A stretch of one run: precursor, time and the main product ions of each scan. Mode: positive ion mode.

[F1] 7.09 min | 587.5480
strong (>30%): 587.5480
medium (5-30%): 519.2592 520.2632
weak (<5%): 104.9645 184.8699 254.9663 284.8009 346.7834 521.2671 585.4326

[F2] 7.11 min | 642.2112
strong (>30%): 237.0637 284.9975 299.0502 355.0607 356.0616
medium (5-30%): 223.0475 238.0638 281.0373 357.0586 359.0199

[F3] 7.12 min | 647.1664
strong (>30%): 647.1668
medium (5-30%): 237.0643 357.0595
weak (<5%): 238.0648 239.0653 299.0494 301.0470 355.0596 356.0616 358.0594

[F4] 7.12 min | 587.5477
strong (>30%): 587.5477
medium (5-30%): 519.2583 520.2618
weak (<5%): 104.9643 184.8696 346.7790 527.4437 585.4247 585.4784 585.5421

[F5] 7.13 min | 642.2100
strong (>30%): 223.0465 237.0636 284.9975 299.0500 355.0610 356.0617
medium (5-30%): 238.0643 281.0386 357.0611 359.0190

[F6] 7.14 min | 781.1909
strong (>30%): 781.1899
weak (<5%): 223.0465 284.9976 299.0516 355.0613 356.0625 357.0592 359.0177 360.0211 647.1641

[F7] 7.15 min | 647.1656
strong (>30%): 647.1639
medium (5-30%): 237.0629 299.0455 301.0476 357.0567
weak (<5%): 184.8696 239.0600 355.0604 356.0590 609.2927

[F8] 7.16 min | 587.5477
strong (>30%): 587.5477
medium (5-30%): 519.2581 520.2589
weak (<5%): 104.9645 107.9396 172.9591 184.8711 214.9517 240.9543 585.4646

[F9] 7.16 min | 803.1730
strong (>30%): 359.0481 467.0976 468.0981 541.1178 542.1194 543.1165
medium (5-30%): 285.0255 360.0493 469.0958 544.1179

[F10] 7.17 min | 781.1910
strong (>30%): 781.1902
weak (<5%): 223.0471 284.9973 299.0510 301.0488 355.0617 356.0620 357.0599 359.0202 361.0179

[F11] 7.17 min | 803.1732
strong (>30%): 359.0485 467.0975 468.0980 541.1187 542.1193 543.1172
medium (5-30%): 285.0255 360.0492 469.0970 544.1176

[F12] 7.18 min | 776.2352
strong (>30%): 223.0471 299.0501 355.0614 356.0625 359.0204
medium (5-30%): 281.0382 284.9978 357.0600 371.0927 429.0829

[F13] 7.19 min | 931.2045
strong (>30%): 781.1902 782.1906 783.1899 931.2091
medium (5-30%): 359.0480 467.0979 468.0991 541.1185 542.1210 784.1889

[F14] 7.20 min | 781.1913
strong (>30%): 781.1907
weak (<5%): 223.0470 284.9973 299.0510 300.0516 301.0472 355.0609 356.0621 357.0593 359.0204

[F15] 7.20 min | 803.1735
strong (>30%): 359.0484 467.0976 468.0985 541.1187 542.1194 543.1172
medium (5-30%): 285.0256 360.0495 469.0965 544.1180

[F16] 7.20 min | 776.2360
strong (>30%): 223.0473 299.0506 355.0611 356.0620 359.0201
medium (5-30%): 281.0379 284.9975 357.0594 371.0930 429.0829

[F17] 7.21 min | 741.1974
strong (>30%): 281.0391 299.0502 359.0202
medium (5-30%): 149.0223 167.0338 239.0788 300.0504 341.0082 355.0615 415.0304

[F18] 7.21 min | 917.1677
strong (>30%): 781.1905 782.1917 783.1900
medium (5-30%): 541.1179 784.1899 785.1890
weak (<5%): 359.0475 467.0986 542.1185 786.1893

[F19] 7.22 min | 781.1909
strong (>30%): 781.1905
weak (<5%): 223.0471 284.9971 299.0502 355.0611 356.0619 357.0592 359.0194 360.0207 361.0180

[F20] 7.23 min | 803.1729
strong (>30%): 359.0482 467.0977 468.0984 541.1184 542.1192 543.1171
medium (5-30%): 285.0257 360.0492 469.0962 544.1166

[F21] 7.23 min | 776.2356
strong (>30%): 223.0472 299.0502 355.0610 356.0618 359.0201
medium (5-30%): 281.0381 284.9972 357.0596 371.0928 429.0824

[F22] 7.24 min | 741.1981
strong (>30%): 149.0218 281.0385 299.0501 359.0199
medium (5-30%): 167.0344 225.0267 239.0800 300.0504 341.0085 415.0297

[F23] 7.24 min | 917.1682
strong (>30%): 781.1908 782.1920 783.1895
medium (5-30%): 541.1190 784.1897 785.1871
weak (<5%): 359.0498 467.0977 542.1188 786.1868

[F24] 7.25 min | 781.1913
strong (>30%): 781.1903
weak (<5%): 223.0470 281.0384 284.9973 299.0509 355.0613 356.0615 357.0595 359.0201 361.0189

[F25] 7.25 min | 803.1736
strong (>30%): 359.0481 467.0977 468.0983 541.1188 542.1191 543.1167
medium (5-30%): 285.0257 360.0487 469.0958 544.1169

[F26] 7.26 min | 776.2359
strong (>30%): 223.0471 299.0502 355.0611 356.0616 359.0198
medium (5-30%): 281.0388 284.9976 357.0593 371.0926 429.0831

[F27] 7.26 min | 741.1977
strong (>30%): 149.0222 281.0386 299.0504 359.0198
medium (5-30%): 167.0346 225.0264 239.0797 300.0504 355.0614 415.0305

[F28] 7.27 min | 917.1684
strong (>30%): 781.1911 782.1911 783.1905
medium (5-30%): 359.0493 541.1196 784.1906 785.1887
weak (<5%): 467.0983 542.1212

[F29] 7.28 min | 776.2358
strong (>30%): 223.0472 284.9973 299.0507 355.0614 356.0620 359.0198
medium (5-30%): 281.0387 357.0597 371.0930 429.0832

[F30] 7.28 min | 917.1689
strong (>30%): 781.1906 782.1913 783.1890
medium (5-30%): 359.0470 784.1907 785.1884
weak (<5%): 467.0961 541.1186 542.1205 786.1816

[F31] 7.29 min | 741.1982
strong (>30%): 149.0213 167.0348 281.0383 299.0502 300.0504 359.0211
medium (5-30%): 239.0803 341.0090 355.0596 360.0215

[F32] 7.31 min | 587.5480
strong (>30%): 587.5475
medium (5-30%): 519.2593
weak (<5%): 158.9429 520.2611 521.2688 585.4631

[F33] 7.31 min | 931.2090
strong (>30%): 931.2107
medium (5-30%): 781.1915 782.1881
weak (<5%): 355.0616 359.0468 467.1025 541.1188 783.1952 784.1919 929.2215

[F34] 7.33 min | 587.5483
strong (>30%): 587.5479
medium (5-30%): 519.2588
weak (<5%): 184.8662 520.2632

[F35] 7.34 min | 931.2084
strong (>30%): 931.2092
weak (<5%): 223.0510 355.0618 356.0641 467.0943 781.1880 782.1970 783.1861 784.1934 929.2360

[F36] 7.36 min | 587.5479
strong (>30%): 587.5480
medium (5-30%): 519.2592
weak (<5%): 184.8686 520.2644 521.2656

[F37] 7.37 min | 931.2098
strong (>30%): 931.2095
weak (<5%): 355.0623 359.0312 360.0185 467.0937 491.0631 781.1948 782.1827 783.1987 929.2351

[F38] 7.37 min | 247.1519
strong (>30%): 124.0613
medium (5-30%): 83.0287 107.0323 148.0638 165.0931
weak (<5%): 125.0624 166.9844 189.0948

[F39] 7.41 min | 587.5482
strong (>30%): 587.5467
medium (5-30%): 519.2584
weak (<5%): 184.8689 520.2617 521.2589

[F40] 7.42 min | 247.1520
strong (>30%): 124.0619
medium (5-30%): 107.0319 148.0640 165.0912
weak (<5%): 83.0296 98.0298 125.0644

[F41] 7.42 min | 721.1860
strong (>30%): 685.4375 721.1854
medium (5-30%): 237.0652 355.0618 519.2564 587.5486
weak (<5%): 223.0491 356.0598 357.0571 361.0201

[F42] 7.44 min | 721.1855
strong (>30%): 685.4366 721.1857
medium (5-30%): 237.0632 355.0611 357.0576
weak (<5%): 238.0636 239.0648 356.0596 361.0170 587.5432

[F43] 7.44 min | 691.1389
strong (>30%): 691.1381
weak (<5%): 172.9592 184.8699 225.0452 299.0513 355.0660 357.0605 687.4512 688.4462 689.4532

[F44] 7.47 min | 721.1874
strong (>30%): 721.1859
medium (5-30%): 237.0647 357.0579 685.4360
weak (<5%): 239.0610 355.0616 356.0613 359.0188 361.0196 519.2552

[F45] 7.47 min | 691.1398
strong (>30%): 691.1376
weak (<5%): 104.9638 184.8698 223.0446 283.0378 300.0534 357.0576 687.4374 688.4469 689.4769

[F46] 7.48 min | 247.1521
strong (>30%): 124.0609
medium (5-30%): 107.0330 125.0656 148.0635 165.0904
weak (<5%): 83.0295 98.0332 149.0675

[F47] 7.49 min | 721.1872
strong (>30%): 721.1868
medium (5-30%): 237.0646 357.0574 685.4385
weak (<5%): 238.0629 299.0510 355.0598 356.0656 361.0182 431.0795

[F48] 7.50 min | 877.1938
strong (>30%): 359.0492 433.0699 467.0981 541.1189 542.1194 543.1185
medium (5-30%): 434.0704 468.0982 544.1171 615.1392

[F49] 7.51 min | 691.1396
strong (>30%): 687.4416 691.1395
medium (5-30%): 172.9592 186.9732 226.9384 299.0452 355.0576 688.4475 689.4559
weak (<5%): 689.5086

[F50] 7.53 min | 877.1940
strong (>30%): 359.0485 433.0692 467.0979 541.1193 542.1194 543.1178
medium (5-30%): 434.0707 468.0984 544.1176 615.1404

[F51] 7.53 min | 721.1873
strong (>30%): 685.4380 721.1862
medium (5-30%): 237.0645 238.0680 355.0604 356.0647 357.0591 359.0200 519.2573
weak (<5%): 299.0534

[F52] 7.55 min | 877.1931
strong (>30%): 359.0485 467.0978 541.1187 542.1195 543.1183
medium (5-30%): 433.0702 434.0710 468.0985 544.1174 615.1397

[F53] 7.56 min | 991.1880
strong (>30%): 855.2108 856.2112 857.2101 858.2087
medium (5-30%): 541.1170 859.2088
weak (<5%): 359.0487 433.0694 542.1190 860.2108

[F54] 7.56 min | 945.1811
strong (>30%): 359.0477 433.0702 467.0972 541.1191 542.1191
medium (5-30%): 434.0706 468.0987 469.0972 543.1171 615.1382

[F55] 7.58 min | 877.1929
strong (>30%): 359.0482 467.0974 541.1187 542.1194 543.1176
medium (5-30%): 433.0703 434.0706 468.0987 544.1175 615.1395

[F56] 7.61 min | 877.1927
strong (>30%): 359.0481 433.0696 467.0972 541.1181 542.1189 543.1171
medium (5-30%): 434.0701 468.0982 544.1165 615.1387

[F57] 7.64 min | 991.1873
strong (>30%): 855.2100 856.2117 857.2107 858.2098
medium (5-30%): 541.1177 859.2063
weak (<5%): 359.0494 433.0702 542.1216 860.2091

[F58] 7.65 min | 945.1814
strong (>30%): 359.0483 433.0700 467.0970 541.1174 542.1201 543.1181
medium (5-30%): 360.0505 434.0695 468.0977 469.0956

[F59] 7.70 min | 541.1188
strong (>30%): 541.1177
weak (<5%): 104.9641 149.0216 172.9587 184.8691 256.2473 283.0378 299.0473 301.0473 311.2827

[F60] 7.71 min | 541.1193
strong (>30%): 541.1186
weak (<5%): 167.0356 172.9627 184.8687 186.9753 282.0418 283.0367 299.0513 300.0518 301.0492

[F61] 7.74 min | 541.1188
strong (>30%): 541.1188
weak (<5%): 90.9471 104.9651 149.0220 184.8710 283.0395 299.0507 300.0511 301.0479 346.9682

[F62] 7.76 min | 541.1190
strong (>30%): 541.1188
weak (<5%): 104.9648 172.9596 184.8703 284.2838 299.0488 300.0490 301.0467 302.0496 346.9622

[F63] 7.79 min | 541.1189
strong (>30%): 541.1188
weak (<5%): 104.9657 158.9403 172.9595 184.8699 186.9749 281.0388 299.0514 300.0524 301.0507

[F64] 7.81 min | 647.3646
strong (>30%): 608.4229 647.3648
medium (5-30%): 158.9433 172.9582 214.9529 240.9503 519.2584 609.4182 610.4286
weak (<5%): 254.9711

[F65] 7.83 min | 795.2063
strong (>30%): 795.2049
medium (5-30%): 299.0486 355.0614
weak (<5%): 158.9443 186.9775 237.0658 238.0649 240.9538 356.0603 357.0579

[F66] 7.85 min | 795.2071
strong (>30%): 795.2087
medium (5-30%): 237.0652 299.0497 355.0601 356.0619
weak (<5%): 238.0631 239.0640 240.9519 300.0482 431.0821

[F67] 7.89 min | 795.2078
strong (>30%): 795.2068
medium (5-30%): 237.0633 355.0607 356.0615 357.0585
weak (<5%): 238.0632 284.9972 299.0515 359.0198 361.0161

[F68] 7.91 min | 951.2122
strong (>30%): 433.0693 541.1186 542.1199 543.1171
medium (5-30%): 434.0707 467.0983 468.0993 507.0915 615.1396 616.1408

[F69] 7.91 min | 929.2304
strong (>30%): 795.2062 796.2071 929.2311
medium (5-30%): 299.0484 355.0615 356.0613 357.0598 371.0949 797.2062 798.2031

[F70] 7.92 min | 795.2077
strong (>30%): 795.2055
medium (5-30%): 237.0628 238.0641 299.0518 300.0522 355.0600 356.0628 357.0586 359.0193 361.0177

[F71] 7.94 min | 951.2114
strong (>30%): 433.0697 541.1180 542.1191 543.1161
medium (5-30%): 434.0716 467.0973 468.0985 507.0908 615.1393 616.1395

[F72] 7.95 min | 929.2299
strong (>30%): 795.2056 929.2313
medium (5-30%): 299.0493 355.0613 356.0609 357.0588 359.0197 371.0941 796.2049 797.2033

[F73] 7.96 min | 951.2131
strong (>30%): 433.0704 541.1184 542.1194 543.1171
medium (5-30%): 434.0707 467.0981 468.0989 507.0912 615.1390 616.1397

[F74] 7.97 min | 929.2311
strong (>30%): 929.2305
medium (5-30%): 299.0508 355.0612 356.0620 357.0603 359.0207 371.0921 429.0827 795.2061 796.2089

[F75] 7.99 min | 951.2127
strong (>30%): 433.0707 467.0982 541.1190 542.1201 543.1179
medium (5-30%): 434.0714 468.0987 507.0916 615.1388 616.1398

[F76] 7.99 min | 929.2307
strong (>30%): 929.2307
medium (5-30%): 299.0506 355.0612 356.0614 357.0595 359.0201 371.0935
weak (<5%): 360.0188 372.0942 430.0841

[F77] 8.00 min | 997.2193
strong (>30%): 433.0699 541.1191 542.1193 543.1182 929.2303 930.2308 931.2322
medium (5-30%): 467.0985 615.1400 932.2291

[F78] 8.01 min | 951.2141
strong (>30%): 433.0705 467.0990 541.1193 542.1203 543.1183
medium (5-30%): 434.0718 468.0992 507.0906 615.1406 616.1405

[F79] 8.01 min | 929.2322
strong (>30%): 929.2311
medium (5-30%): 223.0478 299.0512 355.0613 356.0614 357.0600 359.0206 371.0937 372.0948 429.0835

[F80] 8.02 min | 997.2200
strong (>30%): 433.0706 541.1189 542.1199 543.1178 929.2318 930.2328 931.2300 932.2298
medium (5-30%): 467.0987 615.1394

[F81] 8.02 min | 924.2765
strong (>30%): 299.0505 355.0615 356.0622 359.0208 371.0933 429.0836
medium (5-30%): 223.0477 284.9967 357.0597 372.0938

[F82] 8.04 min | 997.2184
strong (>30%): 433.0694 541.1185 542.1193 543.1161 929.2307 930.2311 931.2285
medium (5-30%): 467.0973 615.1390 932.2294

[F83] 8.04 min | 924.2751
strong (>30%): 299.0504 355.0612 356.0612 359.0204 371.0927 429.0819
medium (5-30%): 223.0473 284.9966 357.0593 372.0932

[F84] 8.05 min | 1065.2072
strong (>30%): 929.2296 930.2307 931.2311 932.2288
medium (5-30%): 433.0694 541.1201 542.1177 933.2264 934.2219
weak (<5%): 543.1188

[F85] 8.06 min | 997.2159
strong (>30%): 433.0690 467.0961 541.1176 542.1182 543.1156 929.2277 930.2289 931.2272 932.2262
medium (5-30%): 615.1389

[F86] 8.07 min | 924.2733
strong (>30%): 355.0602 356.0597 359.0183
medium (5-30%): 223.0468 284.9981 299.0499 357.0579 371.0920 372.0923 429.0811

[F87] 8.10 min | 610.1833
strong (>30%): 239.0793 284.9967 299.0496 355.0602 356.0609
medium (5-30%): 149.0220 221.0668 266.9852 357.0568 418.9879

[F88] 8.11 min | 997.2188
strong (>30%): 433.0685 541.1178 542.1201 543.1165 929.2273 930.2296 931.2228
medium (5-30%): 507.0907 932.2342 933.2257

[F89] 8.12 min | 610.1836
strong (>30%): 239.0793 284.9971 299.0502 355.0610 356.0607
medium (5-30%): 149.0219 167.0339 221.0676 357.0591 418.9879

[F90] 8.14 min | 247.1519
strong (>30%): 124.0608 148.0635
medium (5-30%): 83.0291 107.0318 125.0658 165.0928
weak (<5%): 189.0926

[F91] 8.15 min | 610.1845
strong (>30%): 239.0800 284.9969 299.0498 355.0608 356.0616
medium (5-30%): 149.0224 167.0341 221.0677 266.9855 357.0587

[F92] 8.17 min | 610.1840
strong (>30%): 239.0798 284.9972 299.0502 355.0606 356.0619
medium (5-30%): 149.0223 167.0345 221.0674 281.0381 357.0594

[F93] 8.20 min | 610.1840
strong (>30%): 239.0795 284.9974 299.0498 355.0607 356.0617
medium (5-30%): 149.0219 167.0337 221.0673 266.9848 357.0594

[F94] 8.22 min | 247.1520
strong (>30%): 124.0610
medium (5-30%): 107.0321 125.0636 148.0640 165.0899
weak (<5%): 83.0303 189.0957

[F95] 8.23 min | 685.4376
strong (>30%): 685.4371

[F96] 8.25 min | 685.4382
strong (>30%): 685.4379

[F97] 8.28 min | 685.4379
strong (>30%): 685.4377

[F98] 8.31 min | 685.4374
strong (>30%): 685.4373

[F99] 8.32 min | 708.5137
strong (>30%): 495.2624 551.3267 552.3307 607.3917 608.3934 663.4542
medium (5-30%): 439.1989 496.2657 609.3992 664.4582

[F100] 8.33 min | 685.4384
strong (>30%): 685.4382

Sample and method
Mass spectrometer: impact HD
Preparation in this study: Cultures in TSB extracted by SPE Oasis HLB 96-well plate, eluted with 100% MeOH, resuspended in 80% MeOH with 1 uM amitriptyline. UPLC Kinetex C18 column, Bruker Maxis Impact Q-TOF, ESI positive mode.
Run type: pooled QC
Title: Human Skin Microbiome Isolates
